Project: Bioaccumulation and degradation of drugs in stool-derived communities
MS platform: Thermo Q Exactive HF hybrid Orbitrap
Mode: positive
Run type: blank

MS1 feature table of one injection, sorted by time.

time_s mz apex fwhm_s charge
136 254.1612 4.6e5 4 1
136 191.9622 1.2e5 3 -
136 309.2273 6.5e4 10 -
136 302.9159 5.6e4 10 -
136 160.0229 5.2e4 15 -
136 145.1084 4.9e4 8 -
136 145.9855 4.0e4 4 -
136 134.0602 3.8e4 17 -
136 125.0843 3.8e4 3 -
136 137.0001 3.8e4 2 -
136 208.1082 3.3e4 8 -
136 251.1277 3.3e4 5 -
136 199.9754 1.3e5 11 -
136 100.0872 6.7e4 4 -
136 385.2448 6.1e4 4 -
136 111.0442 4.8e4 3 -
136 282.9105 4.1e4 4 -
136 236.1127 3.6e4 5 -
136 156.1132 3.6e4 3 -
137 183.1128 5.0e4 8 -
137 167.1067 4.3e4 12 -
137 138.0550 4.0e4 5 -
137 185.1284 3.5e4 4 -
137 451.0046 2.2e5 2 -
137 332.0353 2.2e5 2 -
137 214.1005 1.7e5 7 -
137 164.1233 1.4e5 2 -
137 473.1690 1.4e5 2 -
137 362.0251 1.2e5 2 -
137 136.1059 7.2e4 2 -
137 308.0581 7.0e4 2 -
137 151.0915 6.3e4 2 -
137 359.1248 4.2e4 2 -
137 170.0272 4.0e4 5 -
137 103.9559 3.2e4 5 -
138 191.0894 8.2e5 2 -
138 300.0245 4.9e5 2 -
138 135.0967 2.6e5 2 -
138 305.0745 2.1e5 2 -
138 150.0853 1.8e5 2 -
138 302.0215 1.5e5 2 -
138 322.0067 1.4e5 2 -
138 205.0973 1.1e5 5 -
138 309.0469 1.0e5 2 -
138 509.1461 9.9e4 2 -
138 254.0926 9.3e4 2 -
138 211.1261 9.3e4 2 -
138 214.1054 8.1e4 5 -
138 420.3186 8.0e4 6 -
138 440.9760 7.2e4 2 -
138 188.0706 6.5e4 4 -
138 134.0905 6.2e4 2 -
138 117.1388 5.1e4 9 -
138 337.9806 4.3e4 2 -
138 123.0806 3.7e4 12 -
138 196.1514 2.9e4 3 -
138 213.1174 2.2e5 2 -
138 348.0094 7.2e4 2 -
138 200.1919 6.8e4 9 -
138 173.1286 4.2e4 5 -
138 284.1718 4.0e4 6 -
138 356.2793 3.7e4 10 -
138 171.0764 2.8e4 3 -
139 169.1053 2.6e5 2 -
139 129.1388 2.2e5 5 -
139 77.0395 1.3e5 4 -
139 112.1123 9.6e4 7 -
139 196.2214 5.7e4 2 -
139 98.5944 5.4e4 5 -
139 166.0918 4.6e4 5 -
139 140.1070 4.0e4 3 -
139 213.2076 1.1e5 4 -
139 153.0658 5.1e4 18 -
139 538.5386 4.2e4 13 -
139 151.0616 3.0e4 3 -
139 208.1544 3.0e4 3 -
139 89.1077 1.3e5 17 -
139 355.8761 1.2e5 11 -
139 214.0700 7.1e4 5 -
139 147.6362 6.4e4 3 -
139 326.9201 6.1e4 13 -
139 156.1020 6.0e4 30 -
139 295.8706 4.6e4 5 -
139 337.1426 3.5e4 3 -
139 195.1130 3.4e4 2 -
139 142.9965 3.3e4 4 -
139 85.1325 2.5e4 3 -
140 196.0968 5.9e4 3 -
140 199.9173 5.9e4 11 -
140 263.0244 5.7e4 3 -
140 284.4843 5.5e4 3 -
140 380.2351 5.2e4 3 -
140 233.0785 4.8e4 11 -
140 335.1254 4.7e4 7 -
140 195.0879 3.9e4 5 -
140 319.8886 3.5e4 3 -
140 240.1229 3.5e4 5 -
140 380.1985 3.5e4 3 -
140 145.0971 3.3e4 3 -
140 426.2229 1.9e5 5 2
